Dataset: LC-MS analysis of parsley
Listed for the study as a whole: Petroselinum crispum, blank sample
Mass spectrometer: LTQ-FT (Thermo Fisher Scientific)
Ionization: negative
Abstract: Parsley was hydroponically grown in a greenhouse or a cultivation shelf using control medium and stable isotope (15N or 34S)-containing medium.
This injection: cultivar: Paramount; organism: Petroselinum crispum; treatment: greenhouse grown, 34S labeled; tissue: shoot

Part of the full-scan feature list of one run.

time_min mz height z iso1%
54.27 547.1466 1.6e4 1 33
54.31 781.2929 2.0e4 1 41
54.35 733.2354 2.3e4 1 30
54.35 1087.5344 1.9e4 1 57
54.39 587.1412 2.2e4 1 30
54.43 593.1700 3.7e4 2 55
54.43 1231.3377 2.4e4 1 59
54.43 705.1679 1.7e4 1 38
54.47 579.2301 7.9e4 1 24
54.47 535.2402 4.1e4 1 26
54.47 403.1978 3.4e4 1 20
54.47 919.3037 1.8e4 1 53
54.51 633.1828 9.7e4 1 31
54.51 993.3612 3.6e4 1 53
54.51 679.1882 3.1e4 1 31
54.51 761.1942 2.0e4 1 37
54.55 873.2461 1.9e4 1 41
54.55 743.2196 1.7e4 1 33
54.59 951.3285 6.6e4 1 48
54.59 651.3233 5.2e4 1 27
54.59 625.2140 5.0e4 1 25
54.59 771.3807 3.2e4 1 42
54.67 997.3353 2.6e4 1 53
54.72 663.1567 2.0e4 1 34
54.76 531.2817 5.1e4 1 26
54.76 957.2310 3.1e4 1 48
54.87 1131.3365 2.6e4 1 60
54.87 1015.2732 1.6e4 1 42
54.91 669.1465 2.5e4 1 34
54.91 686.1365 1.7e4 1 30
54.95 1095.2785 7.3e4 1 60
54.95 623.1255 2.1e4 - -
54.99 491.2866 8.5e4 1 23
55.03 535.2765 4.6e4 1 28
55.07 943.2670 3.8e4 1 52
55.07 835.2302 3.5e4 1 34
55.15 779.2191 2.1e4 1 46
55.23 617.2620 4.8e4 1 26
55.27 635.1773 4.5e4 1 33
55.27 623.1982 2.4e4 1 32
